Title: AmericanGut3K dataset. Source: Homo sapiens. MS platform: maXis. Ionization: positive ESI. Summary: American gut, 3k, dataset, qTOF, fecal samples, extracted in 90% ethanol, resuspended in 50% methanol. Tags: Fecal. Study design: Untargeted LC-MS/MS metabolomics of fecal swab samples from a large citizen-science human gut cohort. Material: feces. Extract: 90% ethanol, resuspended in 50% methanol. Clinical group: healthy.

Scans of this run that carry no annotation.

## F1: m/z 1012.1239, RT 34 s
622.0306	100
391.1158	56
268.0787	12
539.9913	9
623.0366	8
540.1646	6
799.9430	6
164.0534	6
287.9449	6
392.9824	5
541.0162	5
125.0436	5
580.5682	5
290.9254	5
392.1157	4
602.0201	4
699.6631	4
832.7281	4
309.9457	4
393.1233	4
553.6586	4
896.4771	4

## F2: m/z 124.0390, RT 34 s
124.0392	100
123.0940	10
124.0875	7

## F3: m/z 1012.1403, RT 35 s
622.0287	100
391.1103	44
623.0255	25
124.0363	15
125.0440	9
391.0739	6
392.1150	6
477.9893	6
831.1389	4
268.0780	4
307.0916	4
393.2956	4
623.9676	4
418.9433	4
228.9154	3
455.9815	3
763.9435	3
622.4252	3
709.8696	3
542.0002	3
226.0850	3
345.0167	3

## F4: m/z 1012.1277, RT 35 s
622.0289	100
391.1141	64
623.0402	28
268.0785	26
539.9969	14
392.1155	11
622.9852	11
455.9984	8
376.0801	7
393.9821	7
322.9789	7
476.0194	7
213.9560	7
254.9338	6
486.9839	6
857.0801	6
621.7338	6
124.0391	6
475.9770	6
570.4213	6
621.9586	6
909.0404	6

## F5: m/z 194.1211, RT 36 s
124.0396	100
134.9731	13
138.0187	8
169.9522	8
154.9651	4

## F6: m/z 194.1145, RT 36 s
124.0410	100
194.1143	83
157.0403	14
170.9552	9
191.0219	9
96.0112	9
155.9487	8
89.0521	7
135.0379	6
101.0575	6

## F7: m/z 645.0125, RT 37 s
645.0203	100
391.1214	66
540.0089	32
443.0371	31
331.0359	30
432.8561	28
366.8526	26
415.0793	25
247.0540	23
554.4664	23
550.0266	22
339.9893	20
602.8658	19
129.9415	17
391.0389	17
548.0204	17
304.9919	16
434.0818	16

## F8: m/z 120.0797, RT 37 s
120.0797	100
96.9952	9

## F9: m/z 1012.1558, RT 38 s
622.0251	100
391.1124	41
623.0200	21
392.1159	20
268.0794	17
124.0388	12
540.0011	7
624.0216	7
958.4600	6
247.9380	5
456.8892	5
889.5433	5
269.9299	5
371.0150	4
396.0051	4
271.9613	4
188.0412	4
689.9518	4
802.6910	4
765.8326	4
285.9484	4
578.8893	4

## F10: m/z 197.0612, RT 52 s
124.0385	100
125.0421	4
80.0490	3
169.0702	2
106.0301	2

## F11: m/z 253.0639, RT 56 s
253.0663	100
209.1175	17
229.9275	12
143.0612	11
162.1281	8
230.9403	8
235.1645	8
188.0626	7
233.0592	7
155.0823	7
216.0645	7

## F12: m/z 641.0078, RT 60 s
641.0099	100
479.3073	23
598.3900	23
602.0143	19
624.0435	19
209.0711	18
336.9364	16
513.1523	16
453.8858	16
314.7703	15
550.3753	14
271.1495	13
311.9805	13
448.7951	13
189.9628	12
602.1302	12
538.0002	12
487.9053	11
537.0789	11
306.7071	10
396.8508	10
439.0817	10

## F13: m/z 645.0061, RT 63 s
378.9788	100
439.9832	94
497.0290	94
262.9461	91
510.8911	88
551.3531	88
566.8440	85
455.0089	82
550.9833	82
192.9764	79
434.1384	76
475.1546	76
610.9216	73
387.9500	70
547.5242	70
621.4184	67
270.9339	64
506.7760	64
386.0825	61
568.7672	61

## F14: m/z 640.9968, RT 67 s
343.3841	100
295.0608	91
519.5585	85
395.0119	82
377.3573	79
434.0892	79
315.0013	76
498.1702	76
606.8694	76
145.9993	74
523.0054	74
259.0945	71
536.4232	71
574.9057	71
495.1910	68
511.8551	62
601.9141	62
269.9337	59
498.0608	59
460.9538	53
401.0304	50
535.6476	50

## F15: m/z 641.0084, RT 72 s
273.1769	100
415.9787	79
594.5820	68
294.9104	62
637.9622	62
416.1242	60
393.9738	53
405.8407	53
522.0146	53
331.9450	49
354.9459	49
126.0934	47
272.9398	47
307.9999	47
411.1291	47
477.9781	45
596.2045	45
599.1007	45
593.4299	43
615.9761	43
407.8322	38
482.0796	38

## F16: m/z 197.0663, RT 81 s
197.0638	100
140.0431	45
179.1409	11
81.0333	7
174.9805	7
179.0603	7
153.0998	6
136.9277	5
147.9960	5
176.9722	5
153.0514	4

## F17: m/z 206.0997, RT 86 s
188.0688	100
146.0572	64
144.0788	17
159.0908	17
189.0800	16
132.0778	15
161.9913	13
119.9452	11
147.9612	11
145.0818	10
181.9447	10
118.0603	9
117.0540	8
170.0548	7

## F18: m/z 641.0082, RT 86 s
640.9998	100
602.0096	67
528.9531	65
347.0267	57
417.9113	50
82.1128	45
349.4120	42
290.9471	38
323.9050	38
416.8120	38
464.8436	38
432.0630	37
494.7815	37
527.9182	37
536.7910	37
525.8358	35
612.8984	35
464.9274	33
514.6846	33
532.7660	33
580.8533	33
247.0487	32

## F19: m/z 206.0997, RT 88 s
188.0703	100
146.0593	35
189.0721	19
132.0794	11
118.0670	9
143.0739	7
142.0663	5
144.0789	4
206.0973	4
133.0916	4
177.0226	3
149.0123	3
107.0842	3
180.0123	3
159.0927	3
141.0510	3
166.9092	3
116.0563	2
140.9985	2
171.0622	2
129.0511	2
170.0334	2

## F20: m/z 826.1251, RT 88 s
622.0378	100
205.0943	72
188.0685	33
644.0098	15
540.0069	12
474.9535	10
204.0663	9
289.9378	9
624.7390	9
682.4254	9
393.9654	8
621.9675	8
684.9704	8
147.0658	8
226.9153	8
550.8087	8
623.0148	8
247.9288	7
645.0573	7
335.0474	7
416.9142	7
456.0003	7

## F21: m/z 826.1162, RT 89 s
622.0231	100
205.0978	42
188.0728	23
623.0314	19
558.0278	18
540.0079	15
624.0146	14
525.9821	13
159.0901	10
423.0403	10
400.9938	9
417.0760	9
312.8869	9
243.9411	8
501.8799	8
132.0826	8
289.9412	8
359.8925	7
396.9180	7
242.9286	7
329.9537	7
737.9357	7

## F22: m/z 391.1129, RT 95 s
391.1129	100
124.0372	41
106.0276	12
125.0413	6
268.0851	4
372.0107	2
319.0239	2
229.0599	2
334.0310	2
373.1074	2
167.0212	2
205.9360	1
324.0331	1
81.0324	1
389.3147	1
107.0320	1
205.0951	1
230.0557	1
264.9418	1
126.0294	1
327.9730	1
78.0354	1

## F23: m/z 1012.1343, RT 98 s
622.0338	100
391.1099	80
622.0961	13
572.5770	10
481.1259	9
678.9885	9
851.0207	9
302.0970	8
748.0035	8
644.0118	8
913.9146	8
454.1007	7
478.0858	7
585.5010	7
638.8160	7
415.9314	7
558.0044	7
628.6391	7
849.8934	7
175.0255	7
391.0225	7
540.0143	7

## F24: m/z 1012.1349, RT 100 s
622.0240	100
391.1107	62
623.0370	25
959.5276	10
622.3501	9
268.0803	9
621.1786	8
643.7585	8
867.8978	8
392.1106	7
650.5048	7
653.9522	7
811.3226	7
333.9623	7
393.9691	7
229.0556	6
533.9606	6
539.9984	6
622.0942	6
880.7427	6
268.8099	6
592.7933	6

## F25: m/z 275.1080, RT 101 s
275.1070	100
167.0273	4
211.9292	3
116.9902	3
246.9819	3
229.9961	3
217.1046	3
252.8849	3
185.0427	2
172.9571	2
231.0783	2
247.0094	2

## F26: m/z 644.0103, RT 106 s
644.0148	100
391.1227	16
641.0145	14
575.9460	10
603.0346	10
226.0044	9
304.8840	9
452.5506	9
208.9928	8
266.0117	8
581.9763	7
294.9475	7
299.9697	7
583.0115	7
467.4271	7
346.4040	7
557.1659	6
558.9695	6
256.0767	6
641.5153	6
221.0271	6
230.9242	6

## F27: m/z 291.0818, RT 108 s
289.0882	100
291.0852	14
231.0814	6
232.0857	3

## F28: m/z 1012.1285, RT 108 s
622.0284	100
391.1121	72
268.0782	17
623.0363	16
540.0093	10
124.0382	9
421.1878	5
469.7417	5
263.0693	5
340.1711	5
475.9843	5
685.8528	5
702.9447	5
392.1172	4
318.9113	4
268.0119	4
393.1220	4
554.9598	4
115.0399	4
815.1201	4
248.0487	4
257.0810	4

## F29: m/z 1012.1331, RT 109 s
391.1141	100
622.0268	86
392.1161	27
623.0404	23
268.0781	15
124.0382	13
393.1169	7
540.0087	6
607.7454	5
558.0167	5
614.4126	5
513.9374	4
624.0754	4
469.9288	4
743.2054	4
616.4075	4
493.9971	4
390.9610	3
664.5488	3
669.8774	3
521.0666	3
595.3469	3

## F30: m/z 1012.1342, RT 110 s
391.1130	100
622.0278	88
124.0383	34
392.1142	31
268.0846	27
623.0378	19
393.1150	6
558.0132	6
269.0863	5
733.6132	4
191.9597	4
644.0266	4
1009.0477	4
335.8012	4
247.9333	4
477.9772	4
615.0591	4
369.9650	3
587.1668	3
331.9425	3
600.9044	3
186.0141	3
